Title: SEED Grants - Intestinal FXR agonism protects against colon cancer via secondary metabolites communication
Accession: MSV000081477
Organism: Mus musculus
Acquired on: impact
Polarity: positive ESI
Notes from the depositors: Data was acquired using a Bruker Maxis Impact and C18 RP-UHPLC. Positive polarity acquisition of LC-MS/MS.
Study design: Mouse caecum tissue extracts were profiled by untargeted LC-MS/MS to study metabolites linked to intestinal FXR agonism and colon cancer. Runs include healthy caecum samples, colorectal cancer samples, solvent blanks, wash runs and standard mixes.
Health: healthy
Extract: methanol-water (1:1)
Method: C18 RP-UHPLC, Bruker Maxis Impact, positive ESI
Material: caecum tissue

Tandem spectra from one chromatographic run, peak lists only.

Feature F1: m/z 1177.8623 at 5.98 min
<pre>
953.4333,130
787.5853,159
786.5855,302
785.5797,926
783.5641,112
768.5774,105
767.5795,226
431.2455,103
425.2175,135
413.2597,118
393.2896,127
376.2830,118
375.2818,1155
373.2613,143
359.2785,544
358.2760,2541
357.3685,108
357.2720,9999
355.2454,134
340.2678,282
339.2623,644
242.1451,135
204.0786,166
175.1432,130
159.0953,130
</pre>

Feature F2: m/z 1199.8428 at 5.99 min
<pre>
1185.7540,181
1178.0437,160
1155.0778,206
1148.8501,162
1125.5449,169
1095.2614,173
1015.2186,191
981.5386,164
959.9093,263
829.9021,162
810.4228,193
808.5624,759
807.5562,1174
797.3871,209
772.3960,173
740.1026,199
674.2158,250
661.3362,239
538.2499,193
501.2263,160
497.2244,161
434.2864,506
433.2827,3852
417.2756,506
416.2775,1883
415.2737,9999
414.2571,337
413.2589,2827
377.1808,178
301.0240,193
299.1667,170
215.1345,179
186.0701,262
171.1097,235
158.0435,194
144.0660,188
</pre>

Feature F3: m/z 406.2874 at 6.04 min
<pre>
406.2888,7626
362.3003,1537
361.2828,3005
360.2835,9999
347.2511,665
343.2545,1054
314.2861,468
212.2321,1461
210.0670,702
208.0615,501
203.0653,465
195.0635,538
194.0499,671
193.0453,5493
191.1043,456
189.0882,1565
175.0712,1665
175.0385,1255
165.0509,2157
164.0676,4953
163.0732,2296
162.0584,1191
161.0565,7172
159.0780,620
153.0495,601
152.0662,1066
150.0539,529
149.0568,2846
147.1119,456
147.0411,1698
145.0629,884
139.0356,541
137.0551,1136
131.0463,705
130.0805,862
123.0422,2272
</pre>

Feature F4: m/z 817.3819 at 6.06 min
<pre>
817.3774,8573
815.3659,8627
809.4897,336
731.6304,325
711.9120,390
696.3777,347
695.3635,655
585.0252,381
552.2789,364
379.0411,1841
377.0272,2661
363.0341,415
362.0377,1393
361.0320,9999
360.9318,325
359.0190,1601
357.1387,471
331.0154,361
330.1507,347
315.0359,573
287.1600,325
262.1835,350
257.2218,429
246.1212,359
245.0552,339
241.0284,503
225.1186,390
206.1986,593
205.1901,1107
203.0158,1810
200.1432,359
199.0256,500
183.1489,551
159.0894,573
120.0803,325
86.0959,378
</pre>

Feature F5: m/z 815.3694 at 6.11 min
<pre>
815.3661,9999
811.1958,470
768.3757,370
695.3730,401
683.7811,404
677.3575,612
584.1908,387
483.3269,398
440.3561,740
439.3501,1089
428.1929,394
422.2576,391
402.7149,536
378.0312,439
377.0275,4516
361.0363,1870
359.0131,2243
315.0241,1400
295.2018,601
291.2223,422
287.1964,470
262.1881,539
257.2176,442
239.0076,560
235.1640,491
217.1391,422
205.1895,854
203.1755,518
203.0160,1002
191.1762,536
165.8398,404
136.0718,418
129.1046,681
126.0528,584
101.0736,366
99.0134,418
</pre>

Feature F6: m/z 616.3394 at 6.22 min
<pre>
595.0887,2359
559.1583,2293
558.9579,1518
558.1504,2046
557.1591,9999
549.2704,1980
526.1470,1732
525.5685,1485
521.5724,1964
467.9456,1386
462.1787,1419
425.3456,1402
403.2250,1634
394.3215,1436
383.3369,2128
361.0264,1518
357.1559,1469
347.2246,1369
338.0042,1469
295.2292,1353
286.0618,5644
253.9878,1650
251.1282,1452
227.1227,1634
214.1489,1518
209.1304,1452
201.0434,1402
191.0667,1469
184.0347,1650
152.0728,1386
149.0544,1732
146.0458,1782
144.0961,1880
138.0503,1320
137.1301,1782
104.0616,1765
</pre>

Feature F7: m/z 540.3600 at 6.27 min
<pre>
505.3423,1963
504.3408,4101
340.2674,782
339.2633,4467
337.2441,477
322.2585,881
321.2540,3164
297.2161,829
257.1849,558
248.1263,804
243.1730,810
241.1898,809
239.1741,518
231.1705,504
229.1890,545
229.1553,1710
227.1736,801
225.1600,601
215.1749,1537
213.1598,563
211.1437,850
201.1614,991
199.1445,652
189.1631,458
177.1253,689
175.1453,508
167.0852,660
166.0832,9999
161.1286,620
159.1146,735
147.1142,893
135.1154,817
133.0986,461
121.0981,481
121.0817,539
120.0792,5434
</pre>

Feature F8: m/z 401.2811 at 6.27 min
<pre>
401.2801,9999
399.2988,513
357.2256,340
356.9922,307
343.2740,325
341.3328,362
333.2467,299
329.9819,329
310.9781,336
310.2487,510
297.2915,362
296.2908,1400
271.0994,395
235.0361,299
223.0835,329
219.0159,303
192.0915,318
173.1310,284
165.0118,410
153.0081,303
151.9379,369
149.1254,284
147.9511,292
143.1199,366
115.0373,1687
91.0549,450
</pre>

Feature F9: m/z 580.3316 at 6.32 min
<pre>
564.3752,604
481.2807,726
459.2539,590
443.2152,586
317.6725,518
308.0838,2878
291.0606,1820
265.0790,667
245.0544,944
233.1860,504
233.0547,4067
215.0492,1357
203.1705,499
187.0502,572
180.0521,831
179.0460,8031
176.1472,649
170.0244,1321
163.1469,1207
163.0178,595
162.0191,9999
161.1281,581
161.0365,762
149.1287,1352
144.0100,522
142.0306,998
137.1277,917
135.1199,704
131.0537,717
130.0513,490
121.0996,1534
116.0121,1130
109.0993,1071
95.0887,1203
81.0715,2152
79.0534,545
</pre>

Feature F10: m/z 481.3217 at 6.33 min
<pre>
481.3198,9999
479.3111,340
464.3167,415
463.3079,230
448.3894,211
405.2375,194
394.2256,253
389.0293,213
367.2700,246
364.0387,253
341.1862,220
337.2628,326
336.3172,213
333.2344,239
327.2782,230
326.2740,522
325.2670,1437
321.2575,300
313.2597,267
285.0507,251
283.0539,190
279.1913,246
271.1894,283
268.9330,234
247.1566,218
245.0877,190
213.1607,269
211.2099,244
179.1349,262
177.0506,230
174.1320,194
167.0172,202
143.1434,199
141.0614,227
135.1135,237
121.0986,251
</pre>

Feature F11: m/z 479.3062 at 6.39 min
<pre>
479.3063,9999
469.8148,398
437.1864,461
433.2128,360
389.7545,449
383.0842,343
377.3017,364
360.2216,364
354.2881,385
347.3364,474
342.7483,360
341.1960,398
329.2010,601
325.2800,639
324.1885,402
319.1041,398
311.1762,364
298.1815,355
281.2223,377
258.0716,368
255.7884,385
255.2064,571
233.1430,516
215.1687,428
212.0202,372
191.9746,419
174.1286,355
174.1089,436
165.1230,499
161.1190,385
151.0938,360
144.0787,440
133.1003,436
129.0737,343
115.0837,436
97.0632,351
</pre>

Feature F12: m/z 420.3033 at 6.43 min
<pre>
420.3037,9315
405.3105,640
376.3176,3166
375.3038,2793
374.3000,9999
358.2806,817
357.2752,1535
344.2630,718
240.2622,1003
235.0919,999
226.2477,1821
212.2330,684
210.0735,1159
207.0612,943
193.0481,5576
181.0469,722
177.0884,887
177.0545,973
175.0714,1894
175.0359,1124
165.0508,2983
164.0686,5742
162.0622,1415
161.0568,7084
149.0565,3967
147.0453,1665
146.0586,1964
145.0653,895
139.0355,765
137.0555,1847
135.0421,887
133.1006,640
131.0482,1972
123.0420,1332
119.0833,644
118.0614,765
</pre>

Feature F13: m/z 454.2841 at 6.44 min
<pre>
452.4182,342
437.1729,362
428.3424,332
421.2909,419
381.3501,365
326.6904,365
319.1349,355
315.0708,399
314.2705,2010
313.2682,9999
282.2768,2398
258.2448,362
254.1911,345
242.1882,348
239.2348,435
229.1891,513
203.1739,449
203.1467,466
201.1580,449
189.1608,479
187.1470,489
185.1285,499
175.1437,489
175.1122,375
169.0968,476
155.0083,593
150.0856,499
149.0951,425
135.1152,810
127.1070,322
121.0972,375
109.0985,1504
109.0632,419
107.0865,402
99.0976,405
95.0886,442
</pre>

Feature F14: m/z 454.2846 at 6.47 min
<pre>
437.3346,1831
421.3386,827
409.3464,1238
366.2537,1092
313.2685,957
282.2780,807
263.1924,894
255.2037,1143
249.1810,1250
245.1860,811
241.1884,858
229.1912,839
227.1769,1467
219.1704,1393
207.1696,1103
204.1780,949
203.1768,3112
201.1618,3208
191.1789,926
189.1615,2788
185.1295,866
177.1584,1384
175.1427,941
173.1273,1661
163.1462,1764
161.1271,1155
159.1155,1199
155.0073,9999
145.0988,1009
133.0972,886
131.0831,787
121.0991,2143
119.0813,842
109.1027,791
107.0823,1582
98.9844,3042
</pre>

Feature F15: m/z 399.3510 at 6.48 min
<pre>
297.2926,1415
296.2900,9999
239.2327,140
</pre>

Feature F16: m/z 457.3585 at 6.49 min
<pre>
437.3330,1321
410.3437,1125
409.3401,1831
255.2105,1445
249.1800,1175
243.2073,878
229.1917,1293
221.1854,1085
219.1696,953
215.1768,2158
213.1584,883
207.1711,1277
204.1788,1566
203.1752,5532
201.1600,4148
199.1457,1113
191.1757,1572
190.1628,2012
189.1607,9999
187.1457,2333
177.1612,1421
175.1450,2527
173.1313,1627
161.1291,2927
159.1142,2580
155.0092,1941
149.1322,1898
147.1151,1221
135.1156,1468
133.1002,1542
123.1143,895
121.0998,1448
119.0836,2101
107.0834,828
98.9841,845
95.0846,1260
</pre>

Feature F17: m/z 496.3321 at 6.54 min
<pre>
496.3337,1056
494.3272,176
481.2279,151
479.3392,186
478.3181,329
429.8436,151
419.2517,222
407.1913,173
398.1274,138
381.2177,144
371.0027,181
357.2343,165
345.1939,227
327.0229,176
326.2815,154
325.2652,205
313.2693,1038
304.0907,144
264.1186,152
258.1121,340
215.0126,143
185.0731,287
184.0696,9999
169.0999,149
163.0146,340
151.9634,156
147.1166,324
139.1114,152
124.9957,375
123.1150,152
109.0939,149
105.0680,157
104.1055,1043
98.9860,208
97.0974,156
86.0984,348
</pre>

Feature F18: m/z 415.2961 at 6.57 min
<pre>
415.2967,9999
381.7629,165
372.3151,230
371.7746,201
349.2166,163
349.1739,206
345.2079,181
342.1516,212
341.2514,218
332.0674,169
325.7761,175
324.2554,216
306.0467,175
301.2591,189
297.1661,173
289.2114,214
284.9297,207
282.2734,163
267.1299,165
255.0978,183
251.1820,181
227.1761,505
204.9273,165
203.1802,195
195.1134,163
189.1602,265
187.1481,193
173.1291,444
171.1084,163
153.0577,189
149.1287,336
132.1004,228
121.0654,185
119.0833,161
115.0347,2026
113.0904,179
</pre>

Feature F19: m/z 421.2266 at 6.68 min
<pre>
421.2252,9999
419.1838,980
402.3405,879
384.6997,537
366.1482,738
365.1407,678
359.3009,618
347.3311,839
344.2092,564
332.8951,591
322.2347,564
321.1398,9818
292.8788,625
265.0675,725
226.1154,524
222.0847,644
221.0502,4257
220.8095,571
210.1325,839
203.0392,4648
195.9415,712
187.0260,712
175.1069,578
172.9863,571
164.9907,712
161.0568,705
158.9911,738
147.1105,551
146.9792,9267
145.0799,698
141.0919,839
120.0797,947
119.0793,571
110.0956,524
95.0878,873
93.0715,651
</pre>

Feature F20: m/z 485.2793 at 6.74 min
<pre>
482.3575,208
469.1601,219
441.3239,195
430.0779,161
416.7426,164
408.7149,166
380.1868,190
337.2059,204
327.2809,220
321.2912,190
315.2730,238
314.2744,1214
313.3247,287
313.2697,9999
312.1407,163
308.9089,208
303.9735,173
275.2509,231
257.2420,260
247.0546,264
239.2375,213
197.1868,184
188.0655,354
184.0712,875
173.0175,692
170.0574,166
155.0064,1027
149.1337,295
136.9946,161
124.9966,217
123.1126,296
113.0931,179
113.0711,188
109.1246,184
104.1095,341
98.9860,224
</pre>

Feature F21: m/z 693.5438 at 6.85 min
<pre>
691.4127,489
658.3837,426
641.3419,328
637.4000,384
630.1653,441
593.3286,482
564.1147,414
562.9661,377
560.3138,384
554.5435,373
553.5275,3537
552.5273,9999
537.2762,331
535.5048,358
534.5124,1133
527.3169,335
522.4686,384
517.2222,350
462.3729,350
450.7780,444
422.0961,354
362.8118,343
329.1835,365
326.3004,1122
297.0210,343
288.1130,343
251.0822,335
246.1462,362
238.0385,346
228.9246,403
219.0454,377
200.1429,324
175.0637,414
159.0872,339
127.0814,395
79.0644,399
</pre>

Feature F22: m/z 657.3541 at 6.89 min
<pre>
622.1158,763
607.1884,727
543.3026,607
535.6403,859
515.3098,625
508.1544,619
429.2378,612
405.2491,679
395.7648,889
383.2229,637
351.2951,576
318.0621,673
317.0597,4924
281.1985,637
281.0373,4077
263.0334,889
246.9461,583
243.0237,2318
225.0122,931
209.1131,576
209.0044,637
207.0015,9999
183.0019,2444
174.0194,793
173.0180,2846
172.0274,738
171.0556,727
171.0032,1676
163.9867,655
155.0081,1910
151.0577,612
145.0431,679
140.9966,727
127.0407,919
109.0279,1849
98.9838,3364
</pre>

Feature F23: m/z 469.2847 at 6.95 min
<pre>
469.2871,191
431.8090,177
423.3318,209
407.3198,272
367.2620,185
363.7850,195
330.2947,218
317.7836,179
280.2587,169
273.2111,171
253.2494,179
248.1985,228
229.0440,1042
205.1505,282
203.0405,193
199.1834,177
198.9670,260
189.1243,209
187.1462,258
187.0020,216
186.9380,171
178.1328,167
173.0187,1130
164.1442,300
159.1142,298
156.0192,327
155.0091,9999
143.0062,252
138.0973,206
116.9937,721
110.1027,209
107.0853,236
99.0084,401
98.9824,3842
95.0832,173
93.0698,238
</pre>

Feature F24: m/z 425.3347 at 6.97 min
<pre>
425.3338,2920
408.3283,3198
407.3261,6088
245.1864,4953
243.2117,2431
215.1777,4201
205.1553,7719
203.1772,4648
202.1640,2510
201.1622,9999
199.1434,2683
193.1542,2285
189.1592,5312
187.1453,6723
185.1278,3979
177.1614,3325
175.1440,6938
173.1297,4187
171.1131,2223
163.1452,5058
161.1303,6088
159.1156,6396
157.0992,3442
149.1308,3972
147.1146,6952
145.0989,5917
135.1140,6284
133.0997,8778
131.0836,2766
121.0978,6879
119.0844,3615
109.0990,2153
107.0840,5380
105.0686,2773
95.0845,4633
93.0716,2084
</pre>

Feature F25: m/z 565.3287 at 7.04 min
<pre>
565.3250,9999
563.7309,467
558.8902,343
523.2328,405
507.3220,546
504.1714,360
500.2172,339
476.2070,467
439.2612,347
357.2249,517
357.1823,446
346.8110,384
340.0626,417
336.8791,364
274.0851,351
268.1117,368
267.2101,380
267.1048,459
263.2051,475
262.9760,401
260.1150,368
254.1432,513
248.0447,397
240.1304,351
220.9725,579
199.9784,376
187.0699,364
186.1235,475
184.1198,417
184.0705,1711
166.9992,740
143.0888,393
124.9995,806
114.0545,372
104.1044,2414
103.0401,479
</pre>

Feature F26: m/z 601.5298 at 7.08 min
<pre>
284.2611,1361
283.2581,7231
266.2513,1900
265.2478,9999
248.2411,1363
247.2375,7919
227.1962,743
223.2017,475
213.1814,769
209.1863,1077
205.1913,631
199.1653,1009
195.1714,1429
191.1765,1444
185.1499,742
181.1554,1512
177.1610,1626
171.1355,602
167.1401,1484
163.1453,1756
157.1198,630
153.1249,1581
149.1301,1861
143.1037,579
139.1095,1620
135.1147,1820
129.0893,446
125.0940,957
123.1148,551
121.0994,943
111.1150,547
111.0788,507
109.0998,692
107.0836,439
97.1006,607
95.0847,551
</pre>

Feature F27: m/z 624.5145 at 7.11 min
<pre>
622.0182,5058
558.0104,254
539.9977,397
477.9809,271
475.9880,303
455.9771,110
324.2527,2014
323.2500,9999
</pre>

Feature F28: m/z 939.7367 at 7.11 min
<pre>
864.3090,148
679.0735,173
641.4817,964
640.4772,3703
639.4756,9999
639.1780,193
638.1364,153
626.8737,153
593.6757,156
592.1760,168
591.1683,275
570.3840,149
546.2885,143
508.2497,156
449.3150,149
395.2596,162
377.2386,323
376.2361,763
375.2349,3222
374.2300,165
372.1634,154
358.2291,626
357.2266,3454
355.1813,161
355.1529,146
353.1001,148
341.2046,201
340.2134,171
339.2478,154
339.2142,813
322.1578,162
321.2004,164
248.1213,198
156.9503,164
109.0641,187
105.0675,142
</pre>

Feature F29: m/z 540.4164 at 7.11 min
<pre>
540.4160,1452
367.3355,111
366.3319,713
342.3199,372
341.3179,2220
340.3147,9999
300.2815,210
284.2625,838
283.2586,3601
128.1043,137
124.1177,157
123.1145,1053
102.0907,1013
84.0793,130
</pre>

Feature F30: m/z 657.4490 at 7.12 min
<pre>
657.4512,995
655.4179,892
532.4583,730
393.1456,1202
375.1697,1117
373.1880,1059
360.2444,1770
357.1846,2319
356.1928,2693
355.2722,1079
355.1881,9999
354.1900,2286
339.1788,1415
338.1122,1040
337.1748,2920
337.0988,1854
335.1556,859
313.1357,924
301.1070,917
299.1039,1660
289.0901,1621
273.0703,814
271.0811,859
243.0516,1950
231.0575,737
217.0347,840
215.0462,814
211.0700,1098
203.0170,1764
201.0153,737
190.9971,730
189.0006,2546
185.0110,930
177.1092,840
170.9941,1795
153.0208,756
</pre>

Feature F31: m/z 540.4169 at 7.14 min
<pre>
540.4172,2043
538.3836,270
503.3042,270
481.3412,354
455.3270,252
447.2131,1224
437.0377,233
428.1517,235
427.1899,238
413.9861,224
409.3442,266
376.0394,238
367.3412,263
366.3208,275
345.2360,275
341.3209,1822
341.1145,261
340.3147,9999
340.2674,263
284.2678,678
284.2241,273
283.2589,4065
283.1652,217
246.9867,233
235.1122,249
212.9770,247
198.9785,270
189.1579,406
184.0709,331
184.0408,352
173.1250,224
159.1076,228
128.1021,226
123.1148,2307
102.0934,683
101.0217,322
</pre>

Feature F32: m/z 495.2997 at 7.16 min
<pre>
480.3376,553
441.7856,318
397.1840,333
360.1990,392
358.2019,341
357.2284,713
341.2944,380
341.0583,322
336.7856,365
335.1573,369
325.0430,322
324.8239,412
322.3393,420
321.8051,326
316.9437,384
304.9910,341
281.1246,322
267.9185,361
246.9465,357
243.2162,388
229.0458,1611
222.1030,314
209.8730,482
207.1677,333
195.0641,365
189.0446,377
173.0196,867
171.9719,447
164.9342,377
155.0082,9999
131.0803,369
111.1056,447
99.0050,478
98.9825,2203
95.0947,369
95.0811,314
</pre>

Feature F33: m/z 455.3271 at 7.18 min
<pre>
455.3268,9999
453.1876,360
438.3311,285
437.3208,674
436.3132,372
433.1460,308
409.3768,193
403.8131,189
394.3010,285
390.2414,237
381.3197,199
380.3136,280
378.3040,215
374.9132,183
364.2893,181
352.0588,189
346.0442,233
334.0069,211
319.2078,197
290.7536,187
271.9677,269
198.0934,243
191.1878,221
179.0681,209
177.0879,199
176.1439,197
169.0465,245
161.1317,318
159.0922,201
157.0791,209
156.0800,189
133.9699,177
133.0590,183
120.0779,197
115.0333,1618
110.0248,239
</pre>

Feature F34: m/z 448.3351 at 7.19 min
<pre>
415.1763,294
384.3145,236
373.1913,343
361.3128,263
351.9490,241
340.2897,239
335.2847,228
328.2129,252
302.7958,241
272.0936,283
269.9346,269
255.1719,269
255.0142,277
251.2299,225
205.1945,384
196.9477,266
183.0255,244
176.0316,252
167.0890,1246
166.0824,3398
163.1375,277
162.1312,228
160.0742,285
153.1239,244
149.0946,233
149.0588,461
121.0983,351
121.0802,889
120.0790,9999
116.0678,239
109.0997,230
103.0494,335
98.9893,398
97.0962,406
96.0936,335
93.0682,379
</pre>

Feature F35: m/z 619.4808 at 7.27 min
<pre>
558.0095,247
540.9972,172
539.9982,1093
477.9804,208
475.9830,200
455.9748,219
323.2425,279
322.2385,2187
321.2347,9999
</pre>

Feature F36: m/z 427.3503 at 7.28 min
<pre>
409.3400,5244
284.2385,1717
243.2102,2075
231.1730,1805
219.1703,4233
215.1785,5458
213.1586,2010
205.1546,1905
203.1757,5942
201.1606,6874
199.1443,2240
193.1550,1986
191.1761,3567
189.1625,7114
187.1455,3144
178.1624,2702
177.1618,9999
175.1460,5961
173.1285,2671
163.1457,2368
161.1310,2995
159.1147,3064
149.1295,2408
147.1137,4355
145.0983,3667
135.1142,5795
134.1029,1637
133.0982,4926
123.1148,4174
121.0996,6821
119.0843,3559
110.1040,1761
109.1006,7392
107.0848,3281
105.0679,2622
95.0846,5058
</pre>

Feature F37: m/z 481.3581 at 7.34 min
<pre>
481.3566,9999
423.3586,430
409.3068,449
369.8084,477
364.2958,500
343.9694,440
324.2817,865
287.2335,458
287.1729,453
257.8957,453
255.1989,458
247.2035,500
232.2088,481
229.2068,509
227.1848,449
227.0597,444
221.1879,629
217.0769,444
203.1768,1716
195.0610,463
175.1451,1328
166.0959,500
165.1470,467
165.1258,851
159.1126,787
155.0043,1009
149.0966,879
140.0642,453
139.1123,842
135.9757,514
135.1185,703
133.0993,601
131.0785,625
126.0100,560
113.0420,444
111.0800,778
</pre>

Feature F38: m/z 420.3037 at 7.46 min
<pre>
402.7236,774
371.3686,710
325.2173,653
324.2729,539
273.9869,640
270.1830,539
268.1830,723
259.1585,552
233.1508,615
226.9300,672
225.1175,539
221.0090,583
215.0157,780
189.1624,552
188.1476,742
188.0252,558
185.0904,539
184.0614,666
182.0803,939
178.0014,532
175.1385,545
173.1338,761
173.0014,698
166.0613,1065
165.0540,7680
163.0201,532
159.9658,532
147.0415,780
145.1019,653
137.0959,640
136.0738,9999
123.0437,3632
109.0978,1338
109.0653,602
95.0506,659
91.0577,698
</pre>

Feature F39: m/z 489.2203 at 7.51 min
<pre>
487.3163,303
486.3071,282
480.3322,265
471.3482,276
463.2819,323
462.8357,265
450.3961,288
409.3269,265
392.1783,282
382.1771,306
342.1869,330
335.2010,274
327.1815,262
317.2142,300
286.1583,330
249.1077,2309
229.0794,300
228.8920,271
225.1223,274
214.0931,332
193.0880,271
176.0678,288
169.1188,276
148.9678,288
145.0994,441
144.0540,259
137.0567,450
121.0627,1171
119.0469,1444
111.0433,700
106.0759,1554
105.1158,291
105.0689,9999
103.0667,365
99.0415,276
83.0497,632
</pre>

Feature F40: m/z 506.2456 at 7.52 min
<pre>
499.3120,136
489.2235,292
483.3412,228
466.3221,357
465.3262,2106
444.3219,221
389.7625,182
369.1626,334
250.1109,823
249.1088,4758
191.1768,184
185.0933,161
175.1538,139
173.0947,165
169.0176,130
167.0827,162
163.0748,305
157.1001,305
148.0504,155
145.0993,330
143.0823,186
131.0846,222
130.0575,140
129.0539,422
121.0634,1021
120.0488,151
119.0795,182
119.0464,682
111.0416,267
106.0721,449
105.0992,462
105.0690,9999
101.0564,131
93.0720,130
85.0287,136
81.0338,147
</pre>
